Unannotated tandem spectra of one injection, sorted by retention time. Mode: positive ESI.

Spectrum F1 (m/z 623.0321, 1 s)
m/z 287.9478 ... 5, 289.9434 ... 7, 290.9267 ... 4, 331.9539 ... 11, 351.9602 ... 9, 353.9537 ... 5, 393.9691 ... 21, 413.9765 ... 14, 415.9720 ... 14, 455.9865 ... 20, 457.9818 ... 6, 475.9933 ... 24, 477.9883 ... 39, 478.9885 ... 4, 540.0056 ... 100, 541.0073 ... 11, 558.0168 ... 35, 623.0319 ... 100.

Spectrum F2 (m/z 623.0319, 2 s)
m/z 289.9424 ... 6, 290.9261 ... 4, 331.9534 ... 11, 351.9601 ... 9, 353.9540 ... 5, 393.9702 ... 21, 395.9663 ... 4, 413.9773 ... 14, 415.9709 ... 13, 455.9869 ... 18, 457.9837 ... 6, 475.9934 ... 22, 477.9883 ... 40, 478.9874 ... 4, 540.0057 ... 97, 541.0092 ... 12, 558.0166 ... 33, 623.0314 ... 100.

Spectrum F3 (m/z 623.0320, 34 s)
m/z 289.9423 ... 7, 290.9293 ... 5, 331.9528 ... 12, 351.9589 ... 8, 393.9700 ... 21, 395.9675 ... 4, 413.9762 ... 14, 415.9716 ... 13, 455.9876 ... 21, 457.9856 ... 6, 475.9923 ... 20, 477.9888 ... 38, 478.9867 ... 5, 540.0057 ... 100, 541.0096 ... 11, 558.0167 ... 33, 559.0166 ... 4, 623.0315 ... 99.

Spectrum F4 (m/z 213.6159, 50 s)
m/z 95.0633 ... 3, 110.0729 ... 100, 111.0757 ... 6, 112.0878 ... 6, 115.0874 ... 3, 122.0726 ... 2, 152.0721 ... 6, 156.0775 ... 32, 157.0807 ... 4, 162.1032 ... 13, 166.0639 ... 3, 169.0994 ... 5, 174.1047 ... 2, 175.1201 ... 2, 185.1031 ... 7, 194.0929 ... 4, 207.1240 ... 14, 211.1196 ... 25.

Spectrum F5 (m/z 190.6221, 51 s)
m/z 95.0600 ... 5, 105.9643 ... 16, 107.9613 ... 4, 108.0585 ... 2, 110.0731 ... 100, 111.0764 ... 6, 120.0564 ... 3, 122.0729 ... 3, 129.1031 ... 9, 130.0865 ... 4, 136.0900 ... 3, 139.0901 ... 2, 156.0773 ... 32, 165.0801 ... 3, 166.0618 ... 4, 167.9641 ... 5, 175.1159 ... 3, 176.1193 ... 8.

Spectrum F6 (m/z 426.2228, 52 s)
m/z 110.0735 ... 16, 156.0780 ... 29, 169.1008 ... 3, 177.0613 ... 9, 191.0774 ... 100, 192.0812 ... 6, 207.1237 ... 12, 211.1181 ... 12, 220.9319 ... 6, 223.0558 ... 3, 228.1437 ... 8, 235.1178 ... 23, 253.1314 ... 20, 254.1326 ... 3, 292.1223 ... 3, 348.1758 ... 4, 359.1617 ... 6, 365.2041 ... 7.

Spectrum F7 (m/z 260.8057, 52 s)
m/z 110.0732 ... 23, 111.0758 ... 3, 112.0862 ... 3, 129.1038 ... 2, 156.0784 ... 11, 162.1012 ... 4, 191.0772 ... 100, 192.0774 ... 10, 207.1261 ... 7, 217.1093 ... 2, 235.1192 ... 11, 253.1288 ... 3.

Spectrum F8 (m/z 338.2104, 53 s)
m/z 110.0745 ... 21, 112.0903 ... 6, 129.1038 ... 7, 156.0773 ... 15, 162.1019 ... 5, 176.1204 ... 5, 177.0605 ... 11, 183.1462 ... 5, 191.0769 ... 100, 192.0831 ... 7, 200.0404 ... 27, 211.1408 ... 5, 231.1232 ... 20, 237.1357 ... 5, 271.0741 ... 7, 271.1861 ... 9, 284.1750 ... 8, 335.2172 ... 6.

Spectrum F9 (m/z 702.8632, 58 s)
m/z 158.9649 ... 22, 177.0605 ... 2, 191.0764 ... 15, 200.0404 ... 4, 219.0841 ... 6, 226.9515 ... 100, 227.9556 ... 3, 242.9262 ... 4, 294.9395 ... 3, 327.0483 ... 3, 347.1408 ... 2, 359.1616 ... 3, 362.9265 ... 11, 363.1589 ... 3, 373.1531 ... 2, 430.2048 ... 6, 430.9107 ... 5.

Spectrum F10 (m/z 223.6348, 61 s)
m/z 101.1107 ... 6, 102.0571 ... 10, 110.0723 ... 14, 129.1031 ... 100, 130.1044 ... 9, 141.0667 ... 12, 155.0825 ... 9, 158.0938 ... 8, 159.0774 ... 14, 170.0667 ... 7, 175.1195 ... 25, 177.1035 ... 9, 194.1284 ... 8, 195.1159 ... 13, 197.1282 ... 6, 201.0869 ... 22, 213.1241 ... 13, 222.1245 ... 6.

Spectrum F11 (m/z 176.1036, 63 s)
m/z 96.0500 ... 3, 110.0728 ... 26, 113.0726 ... 100, 114.0581 ... 16, 114.0757 ... 15, 115.0855 ... 2, 116.0723 ... 10, 117.0757 ... 2, 142.0499 ... 3, 159.0774 ... 14.

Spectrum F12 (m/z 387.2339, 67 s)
m/z 110.0731 ... 3, 118.0880 ... 40, 119.0929 ... 2, 129.1026 ... 7, 130.0862 ... 3, 143.0841 ... 3, 147.0789 ... 5, 147.1133 ... 4, 171.0759 ... 2, 175.1214 ... 2, 195.0740 ... 3, 210.1235 ... 6, 211.1080 ... 65, 212.1105 ... 5, 244.1281 ... 7, 253.1308 ... 4, 270.1556 ... 100, 271.1588 ... 11.

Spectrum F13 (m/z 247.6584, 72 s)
m/z 95.0630 ... 6, 110.0735 ... 94, 112.0879 ... 10, 115.0891 ... 6, 129.1035 ... 11, 148.0615 ... 14, 156.0780 ... 12, 166.0618 ... 20, 176.1184 ... 24, 183.1486 ... 12, 195.1111 ... 11, 221.1414 ... 17, 223.1529 ... 7, 229.1550 ... 28, 231.1234 ... 100, 232.1279 ... 15, 235.1182 ... 26, 237.1340 ... 8.

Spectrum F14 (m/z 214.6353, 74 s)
m/z 110.0727 ... 9, 112.0880 ... 8, 114.1044 ... 13, 115.0882 ... 12, 116.0719 ... 25, 127.0873 ... 37, 129.1052 ... 7, 130.0987 ... 15, 140.0833 ... 23, 155.0831 ... 22, 158.0944 ... 36, 171.0771 ... 8, 175.1200 ... 100, 176.1221 ... 13, 195.1143 ... 7, 199.0726 ... 12, 212.1410 ... 11, 213.1236 ... 8.

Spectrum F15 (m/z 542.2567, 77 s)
m/z 127.0878 ... 31, 143.0827 ... 5, 147.0770 ... 18, 155.0825 ... 33, 171.0777 ... 20, 187.1087 ... 39, 226.1535 ... 7, 227.1029 ... 8, 244.1289 ... 100, 245.1311 ... 12, 268.1270 ... 5, 301.1501 ... 22, 357.1761 ... 25, 374.2078 ... 5, 389.1655 ... 5, 414.1982 ... 35, 415.1990 ... 9, 542.2550 ... 5.

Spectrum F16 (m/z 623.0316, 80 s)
m/z 125.9936 ... 5, 287.9471 ... 5, 289.9427 ... 7, 291.9398 ... 4, 329.9572 ... 5, 331.9544 ... 11, 351.9590 ... 9, 393.9703 ... 20, 413.9751 ... 14, 415.9713 ... 14, 455.9871 ... 16, 457.9826 ... 7, 475.9944 ... 22, 477.9879 ... 41, 540.0062 ... 100, 541.0068 ... 13, 558.0165 ... 36, 623.0317 ... 97.

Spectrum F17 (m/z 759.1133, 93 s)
m/z 121.0665 ... 25, 122.0689 ... 4, 138.0927 ... 4, 540.0053 ... 4, 622.0291 ... 100, 623.0312 ... 15.

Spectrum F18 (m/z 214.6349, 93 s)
m/z 110.0714 ... 15, 112.0893 ... 8, 114.1018 ... 9, 115.0423 ... 9, 115.0885 ... 12, 116.0733 ... 14, 127.0868 ... 48, 130.0993 ... 16, 133.0510 ... 11, 140.0833 ... 15, 152.0879 ... 9, 155.0841 ... 11, 158.0941 ... 32, 159.0959 ... 8, 175.1188 ... 100, 176.1190 ... 8, 212.1363 ... 9, 213.1255 ... 9.

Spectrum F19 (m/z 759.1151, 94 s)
m/z 121.0664 ... 46, 122.0665 ... 5, 138.0929 ... 18, 477.9900 ... 3, 540.0131 ... 3, 622.0286 ... 100, 623.0352 ... 14, 756.3690 ... 2.

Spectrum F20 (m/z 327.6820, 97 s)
m/z 110.0731 ... 100, 127.0885 ... 6, 129.1038 ... 27, 136.0772 ... 10, 138.0643 ... 6, 155.0800 ... 10, 156.0795 ... 12, 166.0590 ... 6, 171.0791 ... 7, 175.1180 ... 8, 187.0718 ... 7, 187.1076 ... 12, 209.1017 ... 10, 213.1234 ... 8, 214.1292 ... 7, 227.1141 ... 72, 228.1161 ... 9, 298.1387 ... 13.

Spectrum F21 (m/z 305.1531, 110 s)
m/z 110.0729 ... 3, 115.0891 ... 3, 129.1032 ... 3, 136.0762 ... 23, 138.0677 ... 4, 155.1191 ... 10, 173.1291 ... 11, 185.0956 ... 11, 201.1249 ... 6, 202.1196 ... 3, 203.1067 ... 9, 207.0799 ... 4, 209.1023 ... 13, 227.1136 ... 100, 228.1167 ... 11, 244.1401 ... 71, 245.1428 ... 9, 275.1510 ... 3.

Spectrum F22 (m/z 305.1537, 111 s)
m/z 110.0723 ... 3, 129.1036 ... 4, 136.0767 ... 21, 138.0677 ... 3, 155.1187 ... 5, 173.1295 ... 15, 185.0960 ... 9, 197.1035 ... 2, 201.1256 ... 4, 202.1227 ... 3, 203.1046 ... 8, 209.1030 ... 11, 226.1286 ... 2, 227.1141 ... 100, 228.1184 ... 11, 244.1412 ... 65, 245.1438 ... 8, 275.1477 ... 2.

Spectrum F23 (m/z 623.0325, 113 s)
m/z 289.9436 ... 7, 291.9404 ... 5, 329.9580 ... 5, 331.9517 ... 10, 351.9590 ... 8, 373.9628 ... 4, 393.9697 ... 21, 413.9759 ... 15, 415.9706 ... 16, 455.9872 ... 20, 457.9821 ... 6, 475.9933 ... 21, 477.9893 ... 45, 478.9855 ... 6, 540.0054 ... 100, 541.0097 ... 13, 558.0156 ... 36, 623.0319 ... 100.

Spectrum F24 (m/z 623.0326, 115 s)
m/z 289.9430 ... 6, 290.9263 ... 5, 331.9530 ... 10, 351.9573 ... 6, 353.9547 ... 5, 393.9696 ... 19, 413.9760 ... 13, 415.9742 ... 12, 455.9864 ... 15, 457.9843 ... 5, 475.9918 ... 18, 477.9883 ... 35, 478.9890 ... 5, 540.0057 ... 93, 541.0099 ... 12, 558.0177 ... 25, 559.0195 ... 4, 623.0320 ... 100.

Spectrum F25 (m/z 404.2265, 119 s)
m/z 110.0724 ... 15, 129.1049 ... 7, 130.0501 ... 8, 147.0775 ... 34, 155.0907 ... 7, 159.0751 ... 6, 185.0934 ... 6, 186.0875 ... 13, 227.1025 ... 28, 231.1243 ... 27, 244.1291 ... 100, 245.1322 ... 10, 266.1274 ... 12, 266.1587 ... 20, 299.1676 ... 11, 323.1438 ... 7, 351.1386 ... 13, 376.2144 ... 6.

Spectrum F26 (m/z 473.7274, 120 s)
m/z 129.1042 ... 41, 143.0838 ... 16, 143.1178 ... 100, 155.0844 ... 14, 159.0784 ... 15, 171.0763 ... 16, 177.0874 ... 38, 186.1237 ... 37, 187.1076 ... 68, 188.1069 ... 15, 215.1016 ... 22, 226.1182 ... 26, 244.0924 ... 25, 244.1338 ... 14, 245.1142 ... 16, 299.1689 ... 33, 358.1731 ... 13, 388.6749 ... 23.

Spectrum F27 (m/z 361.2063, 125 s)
m/z 101.0742 ... 37, 110.0733 ... 55, 120.0647 ... 34, 129.1043 ... 28, 130.0511 ... 35, 141.1024 ... 23, 147.0797 ... 30, 148.0609 ... 25, 171.0788 ... 24, 187.1055 ... 39, 187.1439 ... 100, 189.0863 ... 86, 212.1039 ... 25, 213.0894 ... 37, 215.1380 ... 31, 230.1149 ... 72, 231.0963 ... 63, 249.1071 ... 28.

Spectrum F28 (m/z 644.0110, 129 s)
m/z 129.1028 ... 34, 143.0823 ... 32, 155.0841 ... 29, 171.0740 ... 22, 175.1183 ... 35, 203.1060 ... 27, 231.1191 ... 24, 244.1293 ... 32, 284.1217 ... 21, 335.1638 ... 18, 373.1717 ... 52, 457.2037 ... 31, 458.2694 ... 15, 486.2199 ... 81, 487.2174 ... 30, 488.2082 ... 22, 642.3110 ... 21, 644.0153 ... 100.

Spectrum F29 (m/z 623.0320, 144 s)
m/z 289.9428 ... 7, 331.9537 ... 10, 351.9576 ... 7, 353.9556 ... 5, 373.9623 ... 4, 393.9708 ... 22, 413.9776 ... 12, 415.9725 ... 13, 455.9865 ... 15, 457.9843 ... 5, 475.9931 ... 21, 477.9887 ... 34, 478.9814 ... 5, 540.0059 ... 93, 541.0060 ... 13, 558.0167 ... 32, 559.0194 ... 4, 623.0328 ... 100.

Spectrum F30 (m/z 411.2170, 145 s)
m/z 127.0873 ... 14, 129.1065 ... 7, 155.0830 ... 14, 171.0777 ... 9, 187.1077 ... 100, 188.1112 ... 10, 216.1260 ... 5, 219.1349 ... 5, 228.1335 ... 11, 233.1321 ... 8, 244.1273 ... 11, 294.1549 ... 6, 311.1831 ... 19, 340.2069 ... 8, 357.1754 ... 7, 368.2050 ... 17, 369.2090 ... 5, 380.2033 ... 5.

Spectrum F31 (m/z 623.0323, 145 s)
m/z 269.9357 ... 5, 287.9459 ... 4, 289.9434 ... 6, 331.9547 ... 9, 351.9609 ... 9, 353.9540 ... 5, 393.9711 ... 21, 413.9761 ... 17, 415.9715 ... 11, 455.9877 ... 19, 457.9835 ... 5, 475.9931 ... 22, 477.9880 ... 36, 540.0062 ... 96, 541.0090 ... 15, 558.0164 ... 33, 559.0158 ... 4, 623.0320 ... 100.

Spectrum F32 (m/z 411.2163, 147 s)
m/z 127.0894 ... 12, 129.1038 ... 8, 155.0831 ... 13, 171.0748 ... 7, 187.1073 ... 100, 188.1109 ... 12, 219.1344 ... 7, 228.1337 ... 11, 229.1365 ... 6, 233.1308 ... 9, 244.1308 ... 7, 294.1540 ... 8, 311.1819 ... 14, 340.2108 ... 9, 357.1781 ... 5, 368.2021 ... 23, 369.1989 ... 6, 380.2007 ... 6.

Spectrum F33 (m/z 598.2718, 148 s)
m/z 141.0674 ... 11, 147.0774 ... 15, 159.0774 ... 27, 171.0777 ... 12, 187.0710 ... 16, 203.1017 ... 7, 240.1349 ... 13, 244.1293 ... 100, 245.1297 ... 13, 301.1512 ... 8, 329.1592 ... 8, 339.2004 ... 10, 414.1986 ... 24, 430.2316 ... 16, 511.2509 ... 29, 515.2183 ... 24, 516.2234 ... 7, 598.2759 ... 18.

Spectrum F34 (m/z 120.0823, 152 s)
m/z 102.0489 ... 5, 103.0565 ... 100, 104.0599 ... 12, 105.0665 ... 2, 118.0672 ... 5, 120.0817 ... 16.

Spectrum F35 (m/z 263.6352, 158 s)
m/z 102.0573 ... 4, 110.0729 ... 100, 111.0746 ... 5, 129.1026 ... 6, 138.0666 ... 4, 141.0683 ... 5, 143.1181 ... 7, 156.0768 ... 8, 157.1335 ... 5, 166.0639 ... 10, 181.1088 ... 6, 209.1011 ... 18, 227.1137 ... 67, 228.1178 ... 9, 244.1652 ... 14, 245.1386 ... 7, 245.1702 ... 5, 251.1506 ... 11.

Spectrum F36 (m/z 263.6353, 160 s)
m/z 110.0732 ... 100, 111.0767 ... 8, 138.0685 ... 5, 141.0651 ... 5, 143.1183 ... 13, 147.1161 ... 5, 156.0770 ... 6, 157.1352 ... 4, 166.0627 ... 8, 181.1071 ... 8, 209.1040 ... 17, 223.1550 ... 4, 227.1142 ... 78, 228.1154 ... 9, 234.1242 ... 5, 244.1651 ... 12, 245.1388 ... 5, 251.1501 ... 10.

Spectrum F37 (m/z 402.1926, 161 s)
m/z 102.0575 ... 21, 129.1007 ... 38, 130.0515 ... 45, 148.0613 ... 78, 156.9827 ... 22, 173.0921 ... 45, 185.0928 ... 52, 199.0695 ... 23, 217.0814 ... 34, 235.0926 ... 100, 240.1363 ... 44, 245.0782 ... 46, 258.1428 ... 49, 314.1312 ... 27, 332.1447 ... 47, 355.1605 ... 38, 356.1426 ... 32, 373.1725 ... 93.

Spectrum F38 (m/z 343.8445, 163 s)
m/z 110.0730 ... 100, 120.0823 ... 23, 129.1034 ... 35, 130.0882 ... 21, 147.1154 ... 24, 155.0921 ... 12, 215.1377 ... 13, 217.1335 ... 29, 226.1559 ... 11, 240.1322 ... 16, 244.1653 ... 85, 245.1290 ... 11, 245.1670 ... 12, 248.1494 ... 12, 266.1606 ... 20, 288.1510 ... 13, 313.1892 ... 9, 341.1804 ... 28.

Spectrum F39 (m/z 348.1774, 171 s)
m/z 110.0734 ... 52, 130.0515 ... 33, 147.0770 ... 30, 175.1194 ... 11, 177.1039 ... 19, 201.1220 ... 28, 202.0845 ... 17, 207.0884 ... 19, 227.1048 ... 28, 235.0834 ... 24, 244.1297 ... 34, 252.1088 ... 100, 291.1201 ... 34, 303.1190 ... 17, 321.1261 ... 23, 322.1255 ... 12, 339.1410 ... 50, 340.1406 ... 11.

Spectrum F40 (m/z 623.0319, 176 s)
m/z 197.1297 ... 6, 241.0818 ... 5, 259.0921 ... 6, 289.9442 ... 6, 331.9538 ... 10, 351.9593 ... 8, 353.9561 ... 5, 393.9698 ... 17, 413.9775 ... 13, 415.9734 ... 15, 455.9866 ... 19, 457.9817 ... 6, 475.9938 ... 20, 477.9897 ... 32, 540.0059 ... 96, 541.0080 ... 12, 558.0151 ... 34, 623.0325 ... 100.

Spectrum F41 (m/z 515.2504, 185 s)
m/z 110.0733 ... 19, 127.0866 ... 29, 129.1046 ... 18, 141.1044 ... 10, 155.0827 ... 38, 169.0970 ... 10, 171.0773 ... 8, 175.1180 ... 6, 186.1234 ... 42, 205.0839 ... 22, 211.1459 ... 13, 214.1210 ... 7, 244.1643 ... 12, 270.1924 ... 28, 271.1939 ... 8, 284.1618 ... 8, 302.1350 ... 100, 303.1429 ... 20.

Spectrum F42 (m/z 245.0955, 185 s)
m/z 110.0746 ... 6, 112.0867 ... 4, 116.0746 ... 2, 120.0827 ... 6, 125.0721 ... 20, 126.0756 ... 3, 127.0494 ... 2, 129.1040 ... 4, 130.0980 ... 2, 153.1021 ... 9, 154.1021 ... 2, 157.1110 ... 2, 175.1195 ... 4, 176.1144 ... 2, 181.0973 ... 100, 182.1018 ... 13, 231.1160 ... 2.

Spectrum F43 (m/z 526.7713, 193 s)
m/z 110.0727 ... 24, 129.1040 ... 7, 171.0790 ... 6, 203.1030 ... 100, 204.1059 ... 12, 223.1564 ... 34, 226.1235 ... 9, 240.1358 ... 6, 242.1477 ... 6, 244.1328 ... 6, 244.1646 ... 14, 251.1518 ... 22, 252.1511 ... 7, 257.1585 ... 6, 341.2178 ... 37, 361.1940 ... 13, 379.2108 ... 7, 484.1941 ... 6.

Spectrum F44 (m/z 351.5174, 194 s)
m/z 110.0732 ... 100, 120.0824 ... 11, 129.1039 ... 40, 156.0776 ... 12, 175.1195 ... 13, 178.1348 ... 21, 187.1100 ... 9, 195.1138 ... 14, 203.1030 ... 24, 217.1354 ... 21, 223.1550 ... 83, 224.1578 ... 11, 239.1479 ... 16, 240.1353 ... 27, 242.1482 ... 14, 245.0777 ... 10, 251.1501 ... 47, 252.1527 ... 17.

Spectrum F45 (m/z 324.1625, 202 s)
m/z 110.0739 ... 7, 112.0883 ... 7, 129.1044 ... 6, 169.0866 ... 4, 174.1348 ... 4, 175.1191 ... 4, 178.0896 ... 5, 183.1504 ... 12, 200.1496 ... 12, 210.0898 ... 6, 213.0884 ... 7, 229.1538 ... 10, 231.1245 ... 6, 244.1367 ... 5, 255.1111 ... 7, 271.1510 ... 8, 272.1349 ... 100, 273.1379 ... 11.

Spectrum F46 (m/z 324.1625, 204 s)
m/z 112.0890 ... 5, 120.0807 ... 3, 129.1047 ... 3, 178.0910 ... 6, 183.1275 ... 3, 183.1493 ... 8, 200.1511 ... 9, 210.0887 ... 5, 213.0871 ... 9, 227.1142 ... 4, 229.1547 ... 10, 254.1262 ... 4, 255.1095 ... 5, 269.1616 ... 3, 271.1513 ... 5, 272.1350 ... 100, 273.1372 ... 13, 292.1628 ... 3.

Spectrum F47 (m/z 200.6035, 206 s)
m/z 95.0636 ... 2, 103.0570 ... 22, 104.0631 ... 2, 110.0732 ... 88, 111.0753 ... 5, 120.0820 ... 100, 121.0851 ... 10, 130.0702 ... 3, 153.9574 ... 2, 162.1036 ... 15, 163.1038 ... 3, 166.0618 ... 4, 170.0594 ... 4, 175.1200 ... 2.

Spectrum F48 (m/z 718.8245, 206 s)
m/z 127.0883 ... 11, 171.0785 ... 28, 244.1301 ... 32, 300.1194 ... 35, 414.1970 ... 18, 415.1460 ... 17, 428.1797 ... 12, 462.2176 ... 16, 511.2526 ... 24, 628.2694 ... 12, 654.7952 ... 100, 655.2958 ... 60, 655.8011 ... 20, 656.3027 ... 11, 681.3218 ... 25, 715.8593 ... 15, 716.3583 ... 17, 718.8273 ... 44.

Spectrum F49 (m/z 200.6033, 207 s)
m/z 95.0628 ... 3, 103.0574 ... 20, 110.0732 ... 100, 111.0763 ... 6, 120.0822 ... 97, 121.0851 ... 7, 130.0649 ... 2, 138.0677 ... 3, 146.9606 ... 2, 162.1033 ... 21, 163.1063 ... 2, 166.0576 ... 4, 170.0624 ... 3, 174.1344 ... 2, 175.1169 ... 2.

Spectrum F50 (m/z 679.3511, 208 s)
m/z 110.0732 ... 27, 155.0924 ... 26, 186.0887 ... 9, 244.1291 ... 76, 245.1324 ... 12, 249.0986 ... 26, 266.1245 ... 93, 267.1271 ... 9, 299.1704 ... 13, 305.1343 ... 17, 323.1456 ... 55, 373.1966 ... 9, 408.2333 ... 47, 409.2365 ... 10, 436.2299 ... 100, 437.2325 ... 20, 457.2061 ... 13, 679.3488 ... 84.

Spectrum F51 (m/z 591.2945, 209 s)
m/z 110.0733 ... 18, 157.0979 ... 10, 185.0927 ... 21, 223.1559 ... 40, 235.0923 ... 27, 251.1501 ... 23, 314.1335 ... 7, 332.1444 ... 100, 333.1476 ... 13, 361.1977 ... 12, 376.1880 ... 7, 379.2067 ... 10, 411.7271 ... 9, 424.7155 ... 23, 425.2188 ... 10, 425.7207 ... 7, 474.2522 ... 7, 591.2947 ... 50.

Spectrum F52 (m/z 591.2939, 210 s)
m/z 110.0729 ... 19, 157.0977 ... 11, 185.0923 ... 28, 223.1556 ... 44, 235.0934 ... 28, 251.1499 ... 28, 314.1346 ... 8, 332.1446 ... 100, 333.1479 ... 17, 361.1984 ... 13, 376.1905 ... 7, 379.2075 ... 9, 411.7276 ... 8, 424.7168 ... 19, 425.2179 ... 10, 425.7243 ... 7, 474.2502 ... 7, 591.2957 ... 48.

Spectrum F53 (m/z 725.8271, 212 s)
m/z 145.0509 ... 23, 155.0826 ... 14, 187.1079 ... 87, 244.1306 ... 19, 357.1746 ... 75, 454.2285 ... 80, 455.2298 ... 20, 511.2520 ... 100, 512.2528 ... 29, 517.2247 ... 19, 563.7734 ... 41, 564.2737 ... 22, 616.2936 ... 49, 617.2950 ... 15, 644.7985 ... 26, 645.3029 ... 22, 673.3156 ... 16, 725.8282 ... 21.

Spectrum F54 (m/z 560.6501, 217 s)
m/z 129.1043 ... 13, 157.1342 ... 43, 171.0766 ... 24, 185.1285 ... 10, 199.1092 ... 6, 203.1038 ... 7, 214.1178 ... 6, 217.1187 ... 100, 218.1221 ... 13, 226.1543 ... 7, 231.0981 ... 6, 244.1281 ... 10, 256.1647 ... 10, 284.1605 ... 17, 343.1606 ... 8, 373.2076 ... 44, 374.2094 ... 9, 470.2256 ... 7.

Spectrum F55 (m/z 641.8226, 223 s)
m/z 217.1182 ... 32, 218.1218 ... 4, 235.1187 ... 6, 269.1066 ... 18, 314.1704 ... 100, 315.1736 ... 17, 363.1768 ... 9, 380.1718 ... 16, 380.6716 ... 7, 397.1640 ... 15, 428.6968 ... 5, 471.2422 ... 5, 485.2397 ... 11, 485.7415 ... 6, 533.7670 ... 5, 573.3129 ... 8, 631.2770 ... 5, 641.8215 ... 22.

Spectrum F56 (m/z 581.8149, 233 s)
m/z 143.0825 ... 6, 143.1190 ... 13, 155.0828 ... 5, 171.0772 ... 16, 183.1494 ... 15, 229.1545 ... 6, 268.1293 ... 7, 353.2178 ... 15, 381.2124 ... 7, 411.7271 ... 27, 412.2279 ... 13, 438.2348 ... 7, 440.2389 ... 6, 496.7619 ... 100, 497.2635 ... 54, 497.7647 ... 18, 555.2883 ... 21, 556.2913 ... 6.

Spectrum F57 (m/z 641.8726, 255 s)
m/z 129.1033 ... 3, 147.0778 ... 12, 155.0826 ... 3, 173.1290 ... 8, 197.1274 ... 3, 201.1229 ... 4, 226.1198 ... 4, 227.1031 ... 5, 229.1556 ... 2, 244.1290 ... 100, 245.1298 ... 13, 314.1712 ... 3, 329.1814 ... 13, 330.1843 ... 3, 341.1805 ... 3, 373.1674 ... 2, 440.2495 ... 5, 472.2400 ... 5.

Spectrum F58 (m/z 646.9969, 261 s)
m/z 120.0823 ... 14, 226.1189 ... 19, 230.1138 ... 100, 256.1444 ... 14, 266.1251 ... 14, 284.1384 ... 15, 322.1872 ... 17, 323.1718 ... 18, 331.1608 ... 27, 363.1764 ... 13, 419.7201 ... 16, 428.2132 ... 74, 429.2163 ... 16, 468.2458 ... 15, 607.8279 ... 12, 616.8320 ... 17, 644.3056 ... 28, 645.3105 ... 15.

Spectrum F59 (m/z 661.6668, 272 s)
m/z 120.0825 ... 11, 147.0777 ... 7, 217.1338 ... 6, 229.1555 ... 5, 244.1289 ... 57, 245.1170 ... 23, 269.1068 ... 10, 278.1501 ... 8, 296.1604 ... 6, 341.1813 ... 100, 342.1837 ... 20, 380.1694 ... 6, 395.2300 ... 8, 397.1661 ... 8, 461.2406 ... 12, 485.2401 ... 7, 489.2333 ... 7, 526.2686 ... 6.

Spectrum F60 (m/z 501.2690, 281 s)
m/z 127.0884 ... 14, 136.0767 ... 33, 155.0825 ... 22, 169.1339 ... 32, 173.1293 ... 18, 181.0964 ... 15, 183.1500 ... 15, 197.1290 ... 28, 215.1388 ... 77, 216.1430 ... 10, 226.1191 ... 18, 229.1548 ... 100, 230.1141 ... 18, 249.1601 ... 14, 272.1603 ... 14, 292.1295 ... 18, 340.1607 ... 16, 453.2446 ... 9.

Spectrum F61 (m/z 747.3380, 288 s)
m/z 129.1034 ... 5, 147.1137 ... 8, 217.1340 ... 4, 226.1547 ... 13, 229.1547 ... 9, 232.0639 ... 6, 244.1652 ... 100, 245.1281 ... 3, 245.1681 ... 13, 260.0605 ... 3, 329.1165 ... 6, 357.1110 ... 36, 358.1136 ... 6, 359.1101 ... 2, 391.2328 ... 2, 488.2867 ... 4, 504.1792 ... 4, 747.3386 ... 74.

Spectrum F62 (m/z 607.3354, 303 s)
m/z 136.0767 ... 8, 155.0830 ... 4, 183.1494 ... 7, 185.1651 ... 10, 213.0871 ... 12, 213.1597 ... 11, 217.1333 ... 6, 230.1136 ... 100, 231.1165 ... 11, 245.1284 ... 7, 252.1344 ... 6, 337.2229 ... 20, 338.2261 ... 4, 365.2180 ... 17, 366.2211 ... 4, 376.2229 ... 4, 399.2025 ... 5, 594.3254 ... 7.

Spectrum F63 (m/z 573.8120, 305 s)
m/z 171.1495 ... 78, 199.1077 ... 21, 199.1447 ... 37, 215.1393 ... 26, 217.1327 ... 15, 227.1032 ... 35, 245.1259 ... 15, 326.1700 ... 12, 342.1793 ... 19, 344.1808 ... 52, 425.2095 ... 12, 426.2171 ... 36, 426.7187 ... 18, 455.2644 ... 22, 472.2915 ... 12, 474.7429 ... 100, 475.2448 ... 59, 475.7469 ... 20.

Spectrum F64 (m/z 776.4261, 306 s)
m/z 230.1136 ... 12, 245.1132 ... 100, 246.1167 ... 13, 279.0917 ... 6, 296.1962 ... 8, 331.1601 ... 10, 395.2632 ... 7, 430.2290 ... 5, 455.2652 ... 6, 496.3086 ... 5, 583.3238 ... 28, 584.3278 ... 10, 626.3514 ... 11, 627.3525 ... 5, 707.4083 ... 13, 708.4056 ... 7, 725.4196 ... 32, 726.4208 ... 12.

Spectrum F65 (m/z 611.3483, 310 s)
m/z 148.0625 ... 4, 169.1343 ... 6, 197.1293 ... 15, 229.1543 ... 6, 245.1134 ... 100, 246.1165 ... 13, 295.1889 ... 4, 296.1964 ... 18, 342.1804 ... 10, 355.1609 ... 5, 395.2638 ... 10, 427.2703 ... 5, 455.2652 ... 11, 456.2677 ... 4, 472.2921 ... 4, 492.3184 ... 6, 583.3238 ... 19, 584.3268 ... 6.

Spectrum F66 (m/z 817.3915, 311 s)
m/z 129.1038 ... 12, 213.1243 ... 15, 215.1398 ... 22, 228.1711 ... 12, 229.1547 ... 26, 230.1139 ... 29, 244.1292 ... 100, 245.1147 ... 18, 245.1281 ... 17, 259.0913 ... 12, 344.1793 ... 14, 629.2375 ... 49, 630.2441 ... 16, 680.3966 ... 11, 727.2182 ... 87, 728.2213 ... 27, 808.4933 ... 17, 817.3920 ... 19.

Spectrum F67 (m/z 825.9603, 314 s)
m/z 227.1030 ... 21, 230.1136 ... 16, 296.1970 ... 11, 331.1606 ... 11, 344.1806 ... 100, 345.1833 ... 16, 395.2648 ... 11, 472.2387 ... 7, 496.3124 ... 7, 583.3231 ... 32, 584.3268 ... 11, 608.3410 ... 8, 626.3497 ... 17, 707.4077 ... 24, 708.4056 ... 12, 725.4188 ... 65, 726.4219 ... 27, 727.4263 ... 6.

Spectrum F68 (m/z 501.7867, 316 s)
m/z 120.0816 ... 7, 136.0763 ... 23, 155.0822 ... 25, 183.1490 ... 8, 185.1659 ... 48, 213.1595 ... 33, 217.1333 ... 40, 218.1358 ... 7, 229.1547 ... 100, 230.1575 ... 12, 233.1290 ... 9, 245.1288 ... 36, 261.1225 ... 18, 286.1754 ... 26, 383.2281 ... 35, 384.2336 ... 9, 399.2007 ... 15, 408.1910 ... 7.

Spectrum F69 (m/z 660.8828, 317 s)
m/z 169.1346 ... 8, 197.1286 ... 20, 199.1081 ... 18, 227.1027 ... 42, 229.1183 ... 11, 247.1292 ... 8, 295.1884 ... 6, 296.1962 ... 29, 326.1705 ... 6, 342.1805 ... 11, 344.1806 ... 100, 345.1838 ... 17, 395.2641 ... 15, 455.2646 ... 14, 492.3187 ... 7, 555.3314 ... 5, 583.3232 ... 27, 584.3268 ... 10.

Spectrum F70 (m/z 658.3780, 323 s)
m/z 183.1503 ... 6, 185.0927 ... 6, 197.1283 ... 6, 211.1439 ... 6, 229.1559 ... 13, 245.1138 ... 100, 246.1163 ... 10, 332.1448 ... 35, 333.1475 ... 7, 342.1812 ... 16, 344.1816 ... 7, 427.2691 ... 6, 455.2627 ... 17, 472.2911 ... 9, 583.3256 ... 34, 584.3247 ... 11, 638.3491 ... 6, 655.3901 ... 7.

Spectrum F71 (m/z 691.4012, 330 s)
m/z 155.0829 ... 14, 199.1077 ... 17, 211.1436 ... 10, 215.1389 ... 100, 227.1023 ... 38, 244.1303 ... 11, 272.1606 ... 54, 280.1646 ... 17, 342.1811 ... 19, 344.1805 ... 73, 385.2438 ... 19, 393.2490 ... 28, 421.2441 ... 35, 455.2651 ... 19, 478.2650 ... 53, 479.2694 ... 14, 583.3240 ... 58, 584.3256 ... 21.

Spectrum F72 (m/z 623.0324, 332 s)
m/z 229.1540 ... 6, 289.9423 ... 6, 331.9535 ... 9, 351.9583 ... 7, 353.9534 ... 4, 373.9604 ... 4, 393.9692 ... 18, 413.9778 ... 11, 415.9720 ... 11, 455.9869 ... 17, 457.9843 ... 5, 475.9935 ... 18, 477.9890 ... 38, 478.9857 ... 4, 540.0055 ... 87, 541.0096 ... 12, 558.0173 ... 31, 623.0333 ... 100.

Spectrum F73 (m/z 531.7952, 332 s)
m/z 130.0673 ... 6, 169.1342 ... 20, 183.1132 ... 18, 183.1508 ... 6, 197.1300 ... 21, 211.1431 ... 6, 215.1395 ... 100, 216.1425 ... 12, 229.1556 ... 33, 230.1123 ... 5, 231.1162 ... 5, 272.1614 ... 23, 275.1738 ... 10, 286.1581 ... 5, 308.1971 ... 10, 356.1596 ... 6, 391.2349 ... 6, 409.2446 ... 10.

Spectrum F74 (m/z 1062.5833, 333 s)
m/z 215.1400 ... 22, 230.1138 ... 13, 245.1124 ... 13, 308.1955 ... 19, 316.1868 ... 12, 391.2332 ... 12, 409.2456 ... 28, 519.2908 ... 21, 537.3029 ... 32, 538.3055 ... 12, 619.3455 ... 12, 620.3474 ... 19, 638.3511 ... 100, 639.3518 ... 43, 848.4546 ... 40, 849.4542 ... 21, 852.4818 ... 100, 853.4841 ... 46.

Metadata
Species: Cutibacterium acnes
Acquired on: maXis
This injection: material: culture supernatant XAD16 extract; method: C18 reversed phase, ESI positive, maXis Q-TOF; medium: BHI liquid medium; strain: KPA171202; setting: anaerobic culture; treatment: monoculture
Title: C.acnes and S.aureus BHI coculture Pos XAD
